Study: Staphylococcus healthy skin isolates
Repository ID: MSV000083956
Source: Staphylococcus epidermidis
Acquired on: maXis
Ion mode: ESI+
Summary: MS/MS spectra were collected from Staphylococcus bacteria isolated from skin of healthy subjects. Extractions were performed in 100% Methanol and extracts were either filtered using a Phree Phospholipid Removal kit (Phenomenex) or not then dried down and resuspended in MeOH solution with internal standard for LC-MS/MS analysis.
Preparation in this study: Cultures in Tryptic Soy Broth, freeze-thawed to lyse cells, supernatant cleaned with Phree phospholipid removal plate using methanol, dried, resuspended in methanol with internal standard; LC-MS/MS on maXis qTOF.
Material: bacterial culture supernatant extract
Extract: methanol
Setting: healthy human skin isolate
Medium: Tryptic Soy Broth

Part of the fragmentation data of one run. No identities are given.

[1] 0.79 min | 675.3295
675.330:100 241.130:11 658.300:4 269.123:4 244.129:3 546.281:2 528.283:2 258.152:2 259.094:2 444.248:2

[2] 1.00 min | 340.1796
244.129:100 227.103:21 305.132:19 110.069:17 245.132:16 266.122:16 323.146:16 147.077:15 288.104:8 244.166:7

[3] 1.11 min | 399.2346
399.233:100 197.129:10 188.071:10 205.098:9 158.092:6 175.119:5 332.151:3 189.074:2 206.102:2 235.099:2

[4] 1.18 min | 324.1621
272.135:100 229.155:43 183.147:20 200.152:19 273.133:17 301.155:13 271.147:10 213.088:8 244.146:7 167.092:6

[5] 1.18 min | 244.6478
217.133:100 147.109:39 147.069:34 120.081:31 226.153:30 243.133:27 189.073:25 133.061:22 218.135:22 129.105:21

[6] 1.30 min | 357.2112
357.214:100 244.136:31 197.128:31 244.162:25 155.083:23 199.179:21 243.159:21 245.114:20 174.094:19 242.160:19

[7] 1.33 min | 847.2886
847.289:100 244.129:47 807.996:32 603.238:27 474.187:24 282.111:20 328.118:16 582.328:16 749.314:13 276.130:12

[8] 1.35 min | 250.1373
120.082:100 219.153:52 235.113:27 110.069:26 156.069:24 247.143:19 132.107:15 102.057:13 121.088:11 103.053:10

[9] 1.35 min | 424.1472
147.076:100 244.130:87 241.083:54 130.052:50 120.081:49 84.046:38 276.123:33 195.121:30 227.099:29 229.122:29

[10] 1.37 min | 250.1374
120.082:100 156.078:40 235.120:35 102.053:23 197.126:12 199.181:11 219.152:11 166.060:11 209.129:10 104.050:10

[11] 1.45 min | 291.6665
247.113:100 129.103:83 110.068:73 247.154:71 189.094:58 239.140:58 219.166:52 244.158:50 290.116:47 102.059:40

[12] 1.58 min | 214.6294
130.051:100 115.087:29 185.128:27 84.044:19 157.137:15 131.052:11 213.126:10 157.119:9 102.050:7 186.134:6

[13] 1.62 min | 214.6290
130.050:100 185.125:38 157.134:36 84.042:29 115.086:21 147.081:16 213.125:16 143.117:10 187.134:9 167.123:9

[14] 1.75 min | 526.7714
341.215:100 203.103:96 244.164:89 244.129:85 526.774:80 223.157:48 251.152:34 327.169:27 261.122:25 110.072:20

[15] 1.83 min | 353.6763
175.090:100 127.086:46 260.196:44 203.084:40 353.678:18 147.113:14 245.074:13 201.124:12 130.086:12 104.052:11

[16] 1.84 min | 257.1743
110.072:100 120.085:94 86.097:88 130.049:69 156.077:62 102.053:60 251.150:56 171.117:53 223.150:42 169.139:39

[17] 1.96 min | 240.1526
86.096:100 110.069:79 166.059:72 234.121:67 235.119:45 223.156:40 156.079:39 199.179:35 178.130:30 116.067:20

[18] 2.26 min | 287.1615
116.071:100 214.129:36 120.081:9 169.109:7 117.073:6 186.134:6 197.106:6

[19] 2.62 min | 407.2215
217.119:100 312.192:24 286.139:21 183.148:17 211.144:16 187.071:13 294.181:10 159.080:8 218.120:8 241.117:8

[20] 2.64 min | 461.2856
229.155:100 461.287:57 251.150:35 223.157:25 263.141:15 230.160:14 183.147:13 459.257:12 110.071:11 178.133:10

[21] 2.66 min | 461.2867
229.154:100 461.282:86 251.149:69 459.262:68 263.140:52 223.154:40 197.129:30 360.195:30 110.072:26 230.156:16

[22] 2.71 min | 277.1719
212.102:100 183.149:98 229.154:68 87.099:53 86.098:48 239.141:44 195.077:38 132.102:36 196.057:30 249.150:30

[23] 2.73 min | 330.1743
245.114:100 171.114:23 217.134:23 148.060:21 268.168:20 246.119:14 143.119:13 227.102:12 102.058:12 116.069:7

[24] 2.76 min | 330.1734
245.114:100 148.062:33 268.167:31 171.111:30 217.128:20 120.069:16 143.115:11 227.105:11 246.121:11 102.051:8

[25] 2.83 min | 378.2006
229.153:100 244.128:55 212.101:50 213.159:41 245.132:36 201.123:35 185.162:25 173.128:24 175.073:22 203.069:21

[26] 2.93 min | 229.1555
229.152:100 181.079:10 212.110:9 181.099:8

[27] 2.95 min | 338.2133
116.070:100 237.134:33 166.065:10 223.154:8 251.148:6 261.132:6 215.145:6 233.142:5 238.140:5 143.116:5

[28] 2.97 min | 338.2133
116.071:100 237.137:37 166.063:13 209.141:8 220.109:7 238.138:7 279.147:5 86.097:4 261.125:4

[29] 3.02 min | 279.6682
171.143:100 166.087:63 120.076:61 199.149:56 195.111:46 263.140:27 200.150:25 205.086:25 169.123:21 167.125:20

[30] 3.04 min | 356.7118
229.157:100 116.071:61 240.146:48 183.125:23 291.156:20 320.180:20 181.098:18 206.110:16 217.132:15 269.107:15

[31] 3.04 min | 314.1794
217.133:100 245.126:60 229.156:25 86.097:16 218.141:14 302.147:13 246.135:11 155.078:8 252.131:8 284.133:7

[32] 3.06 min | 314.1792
245.130:100 217.134:82 302.156:30 155.079:24 229.150:20 230.150:19 274.152:18 246.127:16 245.091:15 120.074:14

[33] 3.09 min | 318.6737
116.072:100 233.125:30 233.164:22 261.162:20 261.122:19 120.080:11 117.078:11 119.052:10 148.063:8 121.086:7

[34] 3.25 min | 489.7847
326.208:100 229.155:67 203.103:35 116.071:30 340.161:21 327.213:19 173.128:18 226.117:14 201.121:13 453.247:12

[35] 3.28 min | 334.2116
129.103:100 120.082:83 233.161:53 228.141:44 294.191:40 229.152:36 242.200:36 183.112:34 230.153:29 132.099:26

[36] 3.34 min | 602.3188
229.156:100 602.317:70 600.338:28 199.107:24 230.114:23 332.149:21 331.164:21 227.100:16 230.157:15 337.223:14

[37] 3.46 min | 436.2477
118.088:100 229.155:96 227.102:78 217.137:75 213.158:75 185.166:63 244.134:50 169.099:48 247.129:45 211.136:41

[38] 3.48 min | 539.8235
229.154:100 326.206:74 327.207:68 230.156:41 215.140:37 169.129:17 197.131:16 328.208:16 308.156:15 116.065:12

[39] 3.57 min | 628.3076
326.206:100 231.125:55 259.118:55 469.253:45 183.150:44 211.145:40 229.154:37 356.172:34 275.118:26 327.210:22

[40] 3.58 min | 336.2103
171.149:100 132.102:67 120.083:55 199.144:53 217.139:40 167.110:25 210.123:24 175.086:23 314.187:22 296.185:18

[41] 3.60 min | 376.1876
116.068:100 244.136:60 282.192:55 130.063:52 120.079:50 187.084:47 244.170:42 174.124:39 229.158:29 183.147:25

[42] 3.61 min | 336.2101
132.099:100 171.147:79 244.131:50 120.083:48 199.145:41 314.184:33 116.074:29 197.134:29 263.139:26 195.103:25

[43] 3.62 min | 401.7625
229.156:100 116.067:55 183.150:19 251.148:18 230.158:13 273.132:13 384.215:13 310.157:12 363.179:9 376.230:9

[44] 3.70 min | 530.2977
229.154:100 530.297:35 244.131:27 215.139:25 120.075:16 116.072:14 213.153:13 245.122:12 195.119:11 217.136:11

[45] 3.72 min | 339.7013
116.072:100 212.118:37 185.109:11 325.199:9 117.073:9 195.086:8 120.081:7 280.180:7 325.143:5 143.116:5

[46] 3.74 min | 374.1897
116.070:100 233.129:39 263.140:34 259.109:25 229.152:24 174.121:24 261.127:19 136.075:17 259.147:14 231.152:14

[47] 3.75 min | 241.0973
241.101:100 211.082:37 223.085:33 221.115:22 197.127:16 94.051:15 211.055:15 195.148:15 224.196:4

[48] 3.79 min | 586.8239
245.116:100 229.153:94 244.132:30 344.178:27 342.186:26 116.070:25 346.224:24 326.202:20 230.111:20 246.115:20

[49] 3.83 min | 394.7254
229.155:100 116.070:44 206.095:31 316.189:24 244.126:24 231.174:23 247.015:22 203.057:22 192.041:22 253.147:19

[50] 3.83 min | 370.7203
244.128:100 301.192:53 273.198:34 160.110:21 174.125:16 273.131:12 274.203:12 227.097:11 271.183:10 175.134:9

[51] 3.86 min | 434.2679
197.128:100 296.197:83 395.265:82 393.248:42 132.101:30 120.082:26 279.171:22 198.134:21 195.108:21 169.135:21

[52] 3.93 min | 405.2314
244.126:100 223.148:39 245.129:28 243.144:27 342.206:22 370.209:19 130.059:17 256.139:15 147.070:14 169.129:14

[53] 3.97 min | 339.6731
325.141:100 258.050:35 326.147:27 258.068:21 231.124:18 240.059:16 116.067:16 160.071:12 184.063:11 223.102:10

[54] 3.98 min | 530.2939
229.154:100 230.159:51 530.302:45 227.115:44 283.110:33 255.113:27 250.114:26 244.124:23 254.131:19 231.166:18

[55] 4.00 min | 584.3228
326.204:100 183.146:56 231.119:49 469.255:46 259.114:40 584.327:36 211.146:35 360.197:35 232.128:18 116.073:18

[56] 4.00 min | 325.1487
178.086:100 120.084:21 244.128:10 169.137:7 222.123:6 307.196:6 267.072:6 233.060:6 130.058:5 185.169:5

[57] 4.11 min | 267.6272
185.071:100 167.063:94 212.077:58 110.068:32 185.048:31 213.069:24 223.159:23 203.990:20 167.035:19 205.075:19

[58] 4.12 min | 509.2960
281.153:100 394.234:65 229.153:48 282.155:36 183.150:31 395.236:29 509.297:27 342.188:23 245.116:22 116.070:22

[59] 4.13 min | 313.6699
273.135:100 116.071:42 301.128:23 206.055:21 160.051:17 274.130:12 178.061:9 302.135:8 188.046:8 195.142:7

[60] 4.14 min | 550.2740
230.113:100 229.158:86 211.145:27 231.121:21 365.221:20 230.082:20 245.111:19 244.134:18 252.130:18 230.159:17

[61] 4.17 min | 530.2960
229.156:100 530.297:48 116.073:42 527.336:16 127.081:16 217.134:14 312.204:14 230.157:13 245.131:13 269.085:13

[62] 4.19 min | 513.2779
245.110:100 229.158:62 171.145:32 246.111:28 342.183:26 199.149:25 195.119:24 132.104:23 255.112:22 358.221:20

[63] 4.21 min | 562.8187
344.187:100 199.145:86 229.152:83 227.098:56 342.181:45 245.122:42 455.253:36 560.220:33 392.174:31 230.117:28

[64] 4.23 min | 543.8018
116.071:100 229.154:44 215.141:23 233.140:20 308.141:9 230.113:8 337.163:8 117.077:7 371.214:7 440.253:6

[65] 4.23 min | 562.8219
230.114:100 344.182:99 342.185:63 199.144:60 199.110:55 455.273:54 229.151:47 171.150:45 118.086:40 227.097:35

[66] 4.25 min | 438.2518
116.071:100 182.117:45 421.282:38 295.192:36 283.094:33 351.124:33 197.109:33 324.198:33 229.154:32 420.184:32

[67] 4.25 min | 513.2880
245.114:100 229.153:49 215.138:39 228.137:29 169.137:23 116.075:22 342.172:22 355.148:22 273.203:21 427.272:21

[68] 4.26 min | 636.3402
229.153:100 261.123:64 636.348:63 376.190:59 295.132:31 215.145:30 342.171:27 233.121:27 244.126:27 408.178:26

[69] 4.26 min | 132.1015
132.102:100 86.098:17

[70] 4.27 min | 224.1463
201.132:100 224.148:45 219.146:29 202.133:25 133.069:24 115.060:19 203.126:17 134.062:14 177.139:13 183.099:11

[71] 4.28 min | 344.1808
249.148:100 244.130:99 229.156:81 221.168:67 116.064:64 158.066:61 231.108:58 251.145:58 130.048:54 98.023:44

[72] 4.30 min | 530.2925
229.155:100 166.086:36 530.292:36 264.152:28 274.151:21 230.160:20 116.069:20 117.077:14 245.138:12 473.270:11

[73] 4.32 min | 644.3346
229.156:100 644.331:32 255.110:18 230.156:14 360.192:13 283.109:12 340.188:10 388.189:9 493.242:9 227.122:8

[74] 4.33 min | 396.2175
229.154:100 325.141:32 266.128:28 294.127:20 259.080:13 353.136:12 132.103:10 244.127:9 115.078:9 354.142:9

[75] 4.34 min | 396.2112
229.156:100 325.141:56 258.065:21 354.138:17 326.148:16 353.137:12 230.159:11 183.147:9 211.145:8 230.140:7

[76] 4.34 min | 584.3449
215.139:100 229.157:75 584.347:40 183.150:37 255.114:30 229.129:30 342.221:29 239.175:28 230.133:27 223.139:21

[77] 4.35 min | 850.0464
808.005:100 850.054:29 675.987:27 230.113:27 809.023:18 215.137:18 229.154:18 807.863:18 344.182:16 848.372:15

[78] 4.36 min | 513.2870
245.109:100 257.128:43 171.145:32 199.145:29 223.113:27 229.168:25 285.120:24 227.115:22 273.169:22 239.173:21

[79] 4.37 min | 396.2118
229.154:100 325.145:37 353.137:31 230.159:22 326.141:18 183.143:15 354.139:12 260.054:12 258.061:12 234.129:11

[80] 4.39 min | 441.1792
441.181:100 266.128:80 294.126:59 439.290:29 229.156:20 267.132:18 185.071:17 244.131:15 296.103:15 248.121:12

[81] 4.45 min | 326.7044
244.130:100 187.075:40 185.161:38 132.092:29 286.922:29 189.101:29 245.125:29 226.122:27 286.281:26 185.120:24

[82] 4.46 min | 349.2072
229.155:100 231.124:70 259.121:69 279.212:22 260.117:21 296.231:20 203.129:20 223.143:20 229.091:19 314.131:18

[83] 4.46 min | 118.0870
118.088:100 117.054:17 118.060:16

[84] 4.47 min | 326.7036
244.129:100 213.154:58 185.165:50 285.269:36 226.121:35 95.032:30 212.016:30 163.116:29 229.142:26 286.289:26

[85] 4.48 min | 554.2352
292.113:100 264.111:69 265.116:23 293.109:19 360.191:17 229.156:17 245.115:13 116.056:12 185.065:11 326.213:10

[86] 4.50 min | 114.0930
114.094:100 96.049:16

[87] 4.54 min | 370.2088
273.136:100 229.153:60 301.130:51 206.058:25 302.134:20 183.148:20 274.133:19 211.144:14 230.162:14 178.060:13

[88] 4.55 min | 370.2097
229.154:100 273.135:75 301.130:55 183.150:12 188.048:11 230.157:10 178.058:10 160.053:9 274.133:8 302.127:7

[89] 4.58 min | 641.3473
344.183:100 227.108:22 345.187:21 229.122:17 455.272:14 356.192:13 310.193:13 583.331:13 342.177:13 195.111:10

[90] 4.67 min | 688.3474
335.148:100 326.206:70 573.283:26 574.276:22 363.147:22 211.144:19 229.156:18 688.340:17 240.075:17 268.073:14

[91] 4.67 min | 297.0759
297.075:100 283.052:28 198.130:27 179.128:24 282.030:19 295.228:19 284.008:17 239.242:17 222.076:16 253.166:16

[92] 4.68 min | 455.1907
280.144:100 308.141:100 167.056:65 309.150:30 308.046:21 287.144:19 116.073:17 257.077:16 358.125:16 233.149:16

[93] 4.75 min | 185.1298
185.128:100 97.102:28 117.978:22 157.134:15 121.051:7

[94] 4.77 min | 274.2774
274.279:100 125.077:22 213.241:18 271.095:16 212.092:6 233.114:5

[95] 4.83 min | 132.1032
132.105:100 86.094:68 86.182:15

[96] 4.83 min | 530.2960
229.152:100 530.300:54 329.100:18 86.097:18 231.143:17 357.123:16 233.088:16 302.152:15 340.191:15 118.090:15

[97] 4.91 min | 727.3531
326.207:100 374.160:83 612.290:64 402.155:59 211.145:58 261.079:56 727.346:45 403.164:28 307.078:25 375.166:20

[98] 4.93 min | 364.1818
116.073:100 261.082:63 316.115:20 184.067:20 317.104:19 199.153:19 117.061:17 229.163:17 357.190:17 213.071:15

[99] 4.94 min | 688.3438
326.208:100 335.153:95 268.071:74 363.146:74 211.143:58 573.281:49 183.151:41 327.212:37 460.203:31 250.063:30

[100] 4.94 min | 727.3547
374.164:100 326.208:65 261.078:52 211.146:47 183.153:29 727.348:24 402.160:23 307.081:21 184.156:11 612.301:11

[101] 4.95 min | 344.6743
116.070:100 335.151:74 268.075:28 336.157:15 183.145:10 234.145:10 337.160:10 267.093:9 250.060:8 336.119:7

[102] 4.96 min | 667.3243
292.107:100 264.114:66 293.111:25 265.116:8 294.111:7 195.052:5 667.321:5

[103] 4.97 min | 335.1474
182.081:100 165.070:22 129.101:19 143.115:16 245.130:16 132.108:15 183.086:15 201.086:15 248.997:15 189.105:15

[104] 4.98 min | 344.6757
116.071:100 335.149:38 268.077:19 169.089:11 182.083:8 233.036:8 336.147:8 331.142:7 223.149:7 183.153:6

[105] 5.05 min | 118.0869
118.087:100 117.067:20

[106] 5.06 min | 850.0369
808.002:100 850.044:46 809.002:26 675.980:20 612.699:14 243.133:12 319.940:12 423.221:12 807.863:12 230.766:11

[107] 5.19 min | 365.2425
365.246:100 254.237:17 183.020:14 116.074:14 317.813:14 268.151:13 363.301:12 359.034:11 233.114:11 337.139:11

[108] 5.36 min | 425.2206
266.127:100 280.143:90 308.142:77 267.132:52 425.214:49 294.112:42 185.072:31 281.152:25 167.066:18 213.067:16

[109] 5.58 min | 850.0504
808.003:100 850.046:87 808.990:41 676.004:25 543.954:20 807.867:18 810.010:18 663.318:16 320.902:16 227.921:16

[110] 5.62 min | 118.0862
118.087:100 76.037:17

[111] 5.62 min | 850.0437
807.994:100 850.046:34 675.981:31 808.997:21 810.001:14 655.955:11 707.311:10 252.980:9 539.114:9 316.157:9

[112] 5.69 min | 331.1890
331.192:100 217.118:14 307.163:13 195.115:12 175.112:11 329.048:11 276.153:10 223.059:10 272.059:9 311.126:9

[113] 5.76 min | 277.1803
221.119:100 222.122:33 203.004:32 193.120:31 194.892:25 260.110:21 205.085:20 270.930:19 233.127:16 166.060:14

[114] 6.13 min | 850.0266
808.003:100 850.026:31 809.011:21 431.923:16 245.940:15 457.256:13 675.960:13 329.984:12 563.894:10 563.979:10

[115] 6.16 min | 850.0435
808.010:100 850.040:69 319.933:22 675.957:22 563.959:19 809.021:19 185.169:18 187.143:18 220.976:17 451.952:16

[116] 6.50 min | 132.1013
132.101:100 86.089:12

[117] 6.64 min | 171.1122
171.112:100 126.086:15

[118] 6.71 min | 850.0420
808.003:100 850.043:31 655.971:12 808.970:12 231.076:11 185.164:11 267.108:11 348.080:10 583.985:9 113.058:9
